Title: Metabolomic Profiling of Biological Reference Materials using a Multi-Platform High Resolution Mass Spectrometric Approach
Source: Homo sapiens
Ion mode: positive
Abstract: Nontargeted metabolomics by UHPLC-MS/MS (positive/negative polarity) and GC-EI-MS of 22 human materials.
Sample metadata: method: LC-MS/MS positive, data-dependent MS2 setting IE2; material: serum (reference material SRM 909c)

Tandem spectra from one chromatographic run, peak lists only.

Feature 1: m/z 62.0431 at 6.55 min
strong (>30%): 62.0432
weak (<5%): 59.9716

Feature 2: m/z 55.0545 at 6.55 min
strong (>30%): 55.0545 53.0389
medium (5-30%): 53.0025
weak (<5%): 51.0233

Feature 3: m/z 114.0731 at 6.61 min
strong (>30%): 72.9371 90.9476
medium (5-30%): 91.0572 108.9582
weak (<5%): 86.0710 72.0808 73.0467

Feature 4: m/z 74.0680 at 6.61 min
strong (>30%): 56.0579 74.0680
medium (5-30%): 56.0498 57.0337 55.9346
weak (<5%): 54.0422 57.0449

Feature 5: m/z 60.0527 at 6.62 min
strong (>30%): 60.0527
weak (<5%): 54.0058 52.9005

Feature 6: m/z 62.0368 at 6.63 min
strong (>30%): 62.0432 62.0369
medium (5-30%): 62.0321
weak (<5%): 60.7860

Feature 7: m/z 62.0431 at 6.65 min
strong (>30%): 62.0432
weak (<5%): 54.5349

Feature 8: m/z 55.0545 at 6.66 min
strong (>30%): 55.0545 53.0389
medium (5-30%): 53.0025
weak (<5%): 51.0233

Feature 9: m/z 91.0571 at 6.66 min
strong (>30%): 72.9370 91.0580
medium (5-30%): 73.0467 79.0209
weak (<5%): 65.0387 61.0106 62.9899 81.0001

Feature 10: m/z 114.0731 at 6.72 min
strong (>30%): 72.9371 90.9476
medium (5-30%): 91.0573 108.9581
weak (<5%): 86.0712 73.0468 72.0807

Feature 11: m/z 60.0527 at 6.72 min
strong (>30%): 60.0527
weak (<5%): 54.0059

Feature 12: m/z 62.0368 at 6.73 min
strong (>30%): 62.0368
weak (<5%): 52.8123

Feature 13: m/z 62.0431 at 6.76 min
strong (>30%): 62.0432
weak (<5%): 59.3240

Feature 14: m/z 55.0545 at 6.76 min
strong (>30%): 55.0545 53.0389
medium (5-30%): 53.0025
weak (<5%): 51.0231

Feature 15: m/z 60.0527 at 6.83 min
strong (>30%): 60.0527
weak (<5%): 54.0059

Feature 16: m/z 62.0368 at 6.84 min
strong (>30%): 62.0368
weak (<5%): 53.6508 56.0458

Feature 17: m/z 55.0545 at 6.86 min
strong (>30%): 55.0545 53.0389
medium (5-30%): 53.0025
weak (<5%): 51.0233

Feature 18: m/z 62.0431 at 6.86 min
strong (>30%): 62.0432
weak (<5%): 55.2920

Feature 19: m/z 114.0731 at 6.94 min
strong (>30%): 72.9370 90.9476
medium (5-30%): 91.0572 108.9581 73.0467 86.0711
weak (<5%): 72.0807 68.0495

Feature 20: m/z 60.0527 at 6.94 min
strong (>30%): 60.0527
weak (<5%): 54.0059

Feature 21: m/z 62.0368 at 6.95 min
strong (>30%): 62.0432 62.0368
medium (5-30%): 62.0321

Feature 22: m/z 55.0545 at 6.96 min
strong (>30%): 55.0545 53.0389
medium (5-30%): 53.0025
weak (<5%): 51.0232

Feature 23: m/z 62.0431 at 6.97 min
strong (>30%): 62.0432
weak (<5%): 57.8077 57.4869

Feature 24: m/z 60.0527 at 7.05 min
strong (>30%): 60.0527
weak (<5%): 54.0059 58.0365

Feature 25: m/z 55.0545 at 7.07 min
strong (>30%): 55.0545 53.0389
medium (5-30%): 53.0025
weak (<5%): 51.0234

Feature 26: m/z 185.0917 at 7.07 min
strong (>30%): 143.0814 185.0903 70.0651
medium (5-30%): 157.0970 153.0766 60.0445 85.0759 111.0552 139.0867 167.0814

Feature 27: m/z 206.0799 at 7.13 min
strong (>30%): 70.0652 112.0868 206.0800
weak (<5%): 129.1134

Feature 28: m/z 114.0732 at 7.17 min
strong (>30%): 72.9370 90.9475
medium (5-30%): 108.9581 91.0572
weak (<5%): 73.0467 72.0807 86.0711

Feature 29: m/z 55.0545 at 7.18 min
strong (>30%): 55.0545 53.0389
medium (5-30%): 53.0025
weak (<5%): 51.0232

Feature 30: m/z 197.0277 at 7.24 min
strong (>30%): 152.0065
medium (5-30%): 62.1018 84.3295 81.4076 68.6278
weak (<5%): 81.7067 54.2438 55.1880 53.4476 53.7500

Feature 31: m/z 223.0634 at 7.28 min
strong (>30%): 223.0628
medium (5-30%): 205.0951 156.0013 207.0304 92.0806 206.0617 139.8545 78.0917

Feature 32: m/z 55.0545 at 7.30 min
strong (>30%): 55.0545 53.0389
medium (5-30%): 53.0025
weak (<5%): 53.0137

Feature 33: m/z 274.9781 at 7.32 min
strong (>30%): 185.9673
medium (5-30%): 257.0073

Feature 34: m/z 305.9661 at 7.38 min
strong (>30%): 305.9665 270.9977 134.9816
medium (5-30%): 189.9994 208.0104 240.0004 176.9922 160.9968 166.9715 236.0283

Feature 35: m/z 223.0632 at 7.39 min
strong (>30%): 223.0628 218.0332 200.0228
medium (5-30%): 156.0011 174.0434 64.0334

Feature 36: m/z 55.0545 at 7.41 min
strong (>30%): 55.0545 53.0389
medium (5-30%): 53.0025
weak (<5%): 51.0232

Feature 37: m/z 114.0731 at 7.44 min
strong (>30%): 72.9371 90.9476
medium (5-30%): 91.0573 108.9582
weak (<5%): 73.0467 72.0807 86.0712

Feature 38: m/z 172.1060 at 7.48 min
strong (>30%): 126.1008
medium (5-30%): 135.0677 134.0599 155.0069 172.1065 127.0122
weak (<5%): 137.0690 106.0650 109.0743

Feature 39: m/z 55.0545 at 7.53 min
strong (>30%): 55.0545 53.0389
medium (5-30%): 53.0025
weak (<5%): 51.0232

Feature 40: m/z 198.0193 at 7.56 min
strong (>30%): 137.9870 198.0192
medium (5-30%): 180.0087

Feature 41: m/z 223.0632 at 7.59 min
strong (>30%): 223.0631
medium (5-30%): 207.0304 122.9679 139.1185 91.1271 90.0195 107.0479

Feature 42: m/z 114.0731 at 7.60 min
strong (>30%): 72.9371 90.9476
medium (5-30%): 91.0573 108.9581 73.0468
weak (<5%): 72.0808 86.0713 68.0496

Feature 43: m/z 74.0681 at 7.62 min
strong (>30%): 56.0579
medium (5-30%): 74.0680 56.0497 59.5214 57.0338 71.0292
weak (<5%): 54.0422 56.6389 55.9347 50.6170

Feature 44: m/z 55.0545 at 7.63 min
strong (>30%): 55.0545 53.0389
medium (5-30%): 53.0025
weak (<5%): 51.0232

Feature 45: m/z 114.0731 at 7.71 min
strong (>30%): 72.9371 90.9476
medium (5-30%): 91.0572 108.9582 73.0467
weak (<5%): 68.0495 72.0808 86.0711 86.0599 55.9345

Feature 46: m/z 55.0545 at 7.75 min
strong (>30%): 55.0545 53.0389
medium (5-30%): 53.0025
weak (<5%): 51.0232

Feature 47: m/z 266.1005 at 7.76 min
strong (>30%): 220.0035
medium (5-30%): 241.0910 248.9847 199.0443 156.9977 243.1069 146.1027

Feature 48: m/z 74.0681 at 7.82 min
strong (>30%): 56.0578 56.0497
medium (5-30%): 74.0680 59.5213 57.0337 68.5265 57.0450 71.0291
weak (<5%): 57.0701 62.0101

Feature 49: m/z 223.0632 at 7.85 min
strong (>30%): 223.0634
medium (5-30%): 176.9923 120.0803 216.0183

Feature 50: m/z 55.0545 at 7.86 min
strong (>30%): 55.0545 53.0389
medium (5-30%): 53.0025
weak (<5%): 51.0233

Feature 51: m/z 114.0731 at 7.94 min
strong (>30%): 72.9370 90.9475
medium (5-30%): 91.0572 108.9581 73.0467
weak (<5%): 86.0711 72.0807 68.0494

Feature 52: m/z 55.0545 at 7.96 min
strong (>30%): 55.0545 53.0389
medium (5-30%): 53.0025
weak (<5%): 51.0232

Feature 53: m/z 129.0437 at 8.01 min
strong (>30%): 55.9346
medium (5-30%): 88.9682 70.9578
weak (<5%): 106.9791 105.9345 123.9654 90.9476 84.0442 57.0336 111.0434

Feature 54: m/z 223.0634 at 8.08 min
strong (>30%): 223.0638
medium (5-30%): 180.9624 188.9498 207.0300 177.0427 62.9220 162.0547

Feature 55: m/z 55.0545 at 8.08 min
strong (>30%): 55.0545 53.0389
medium (5-30%): 53.0025
weak (<5%): 51.0232

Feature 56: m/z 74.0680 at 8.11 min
strong (>30%): 56.0578
medium (5-30%): 74.0680 56.0498 59.5212 71.0291 68.5264 57.0338
weak (<5%): 53.0183 67.9454 51.9162

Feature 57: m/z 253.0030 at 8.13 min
strong (>30%): 194.0526 193.0493
medium (5-30%): 206.9979 60.0810
weak (<5%): 150.0264 149.0228

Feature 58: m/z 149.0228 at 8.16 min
strong (>30%): 106.0417 149.0232 70.0651
medium (5-30%): 125.9607 121.0284 107.9501 130.9661
weak (<5%): 113.0708 89.9400

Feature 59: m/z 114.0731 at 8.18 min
strong (>30%): 72.9371 90.9476 91.0573
medium (5-30%): 108.9581 73.0467
weak (<5%): 86.0712 72.0807

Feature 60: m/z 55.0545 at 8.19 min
strong (>30%): 55.0545 53.0389
medium (5-30%): 53.0025
weak (<5%): 51.0232

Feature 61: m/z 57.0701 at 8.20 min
strong (>30%): 53.0025
medium (5-30%): 55.0545

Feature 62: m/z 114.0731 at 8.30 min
strong (>30%): 72.9371 90.9476 91.0573
medium (5-30%): 108.9582 73.0467
weak (<5%): 72.0807 86.0712 68.0495

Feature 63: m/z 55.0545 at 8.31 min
strong (>30%): 55.0545 53.0389
medium (5-30%): 53.0025
weak (<5%): 51.0231 52.3929

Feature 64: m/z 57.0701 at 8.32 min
strong (>30%): 53.0025

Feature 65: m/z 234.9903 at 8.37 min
strong (>30%): 139.9841 141.9813 234.9905
medium (5-30%): 182.0057 184.0029 179.1067
weak (<5%): 154.1286 217.2558 74.1076

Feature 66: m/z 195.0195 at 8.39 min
strong (>30%): 152.9979 195.0197
medium (5-30%): 177.0491 154.1226 151.0698
weak (<5%): 138.0662

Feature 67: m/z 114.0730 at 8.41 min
strong (>30%): 72.9371 90.9476 91.0572
medium (5-30%): 108.9581 73.0468 86.0711
weak (<5%): 72.0807 68.0496

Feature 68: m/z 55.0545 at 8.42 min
strong (>30%): 55.0545 53.0389
medium (5-30%): 53.0025
weak (<5%): 53.0137 51.0232

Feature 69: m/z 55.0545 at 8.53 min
strong (>30%): 55.0545 53.0389
medium (5-30%): 53.0025
weak (<5%): 51.0233

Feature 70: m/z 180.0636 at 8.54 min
strong (>30%): 180.0636 152.0702 108.0440
medium (5-30%): 134.0599 145.0521 162.0918 105.0333 134.0965 156.9693 152.1083

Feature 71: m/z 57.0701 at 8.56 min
strong (>30%): 53.0025
medium (5-30%): 55.0545

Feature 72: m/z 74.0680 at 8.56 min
strong (>30%): 56.0579
medium (5-30%): 56.0499 74.0680 59.5213 57.0339 71.0292 54.0423 60.0217
weak (<5%): 57.0449 70.8224

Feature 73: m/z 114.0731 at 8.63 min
strong (>30%): 72.9371 90.9476 91.0572
medium (5-30%): 108.9582 72.0808 73.0467
weak (<5%): 86.0711 68.0495

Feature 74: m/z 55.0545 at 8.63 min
strong (>30%): 55.0545 53.0389
medium (5-30%): 53.0025
weak (<5%): 51.0232

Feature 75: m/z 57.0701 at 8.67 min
strong (>30%): 53.0025

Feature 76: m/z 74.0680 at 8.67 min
strong (>30%): 56.0579
medium (5-30%): 74.0676 59.5212 56.0497 57.0337 68.5264 71.0293 60.5199 57.0450

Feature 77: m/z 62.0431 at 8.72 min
strong (>30%): 62.0432
medium (5-30%): 59.5214

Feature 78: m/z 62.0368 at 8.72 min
strong (>30%): 62.0368
medium (5-30%): 59.5213
weak (<5%): 52.3710 60.5248 51.1407

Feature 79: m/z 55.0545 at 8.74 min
strong (>30%): 55.0545 53.0389
medium (5-30%): 53.0025
weak (<5%): 51.0232

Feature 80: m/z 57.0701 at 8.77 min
strong (>30%): 53.0025

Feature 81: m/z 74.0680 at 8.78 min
strong (>30%): 56.0578
medium (5-30%): 56.0498 74.0680 71.0290 59.5212 68.5263 57.0336 57.0449 60.5199 60.0218

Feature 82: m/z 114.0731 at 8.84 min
strong (>30%): 72.9370 90.9475 91.0572
medium (5-30%): 108.9581 73.0467 86.0712
weak (<5%): 72.0807 68.0495 69.0698

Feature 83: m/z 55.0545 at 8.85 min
strong (>30%): 55.0545 53.0389
medium (5-30%): 53.0025
weak (<5%): 51.0232

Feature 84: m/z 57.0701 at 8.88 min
strong (>30%): 53.0025

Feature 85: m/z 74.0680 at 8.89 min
strong (>30%): 56.0578 56.0497
medium (5-30%): 74.0678 68.5264 59.5212 57.0337 71.0290 57.0450 60.0215 69.5253

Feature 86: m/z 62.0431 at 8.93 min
strong (>30%): 62.0432
medium (5-30%): 59.5213
weak (<5%): 57.3329 55.4224 59.2193

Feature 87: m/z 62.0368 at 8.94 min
strong (>30%): 62.0368
medium (5-30%): 59.5212
weak (<5%): 54.5004 53.7492

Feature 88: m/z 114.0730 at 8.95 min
strong (>30%): 72.9370 90.9475 91.0572
medium (5-30%): 108.9581 73.0467 86.0711
weak (<5%): 72.0807 68.0494

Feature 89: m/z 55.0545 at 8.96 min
strong (>30%): 55.0545 53.0389
medium (5-30%): 53.0025
weak (<5%): 51.0232

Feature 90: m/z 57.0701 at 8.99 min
strong (>30%): 53.0025

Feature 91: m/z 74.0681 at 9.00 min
strong (>30%): 56.0579 56.0498
medium (5-30%): 59.5213 74.0678 68.5263 57.0336 71.0291 69.5250 57.0450 68.1347

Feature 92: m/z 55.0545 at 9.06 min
strong (>30%): 55.0545 53.0389
medium (5-30%): 53.0025
weak (<5%): 51.0232

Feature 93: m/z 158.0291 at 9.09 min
strong (>30%): 131.0183 125.0023 158.0290
medium (5-30%): 106.9915 97.0073
weak (<5%): 112.0753 112.1121 98.0597 89.9914 140.0701

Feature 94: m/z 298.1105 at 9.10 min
strong (>30%): 182.0615 240.0857
medium (5-30%): 298.1108 110.9055

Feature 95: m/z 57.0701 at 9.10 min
strong (>30%): 53.0026

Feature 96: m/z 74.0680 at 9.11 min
strong (>30%): 56.0578 56.0498
medium (5-30%): 59.5213 74.0681 57.0337 68.5266 71.0292
weak (<5%): 61.2548 57.0700

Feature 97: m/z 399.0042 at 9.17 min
strong (>30%): 232.9792 62.9819
medium (5-30%): 210.9975 250.9893

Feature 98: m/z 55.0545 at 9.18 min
strong (>30%): 55.0545 53.0389
medium (5-30%): 53.0025
weak (<5%): 51.0232

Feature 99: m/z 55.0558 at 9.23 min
strong (>30%): 55.0545 53.0389
medium (5-30%): 53.0025
weak (<5%): 51.0232

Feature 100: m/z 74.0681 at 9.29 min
strong (>30%): 56.0578
medium (5-30%): 56.0498 74.0680 59.5214 71.0291 60.5201 68.5263 57.0337 54.0422 69.5252
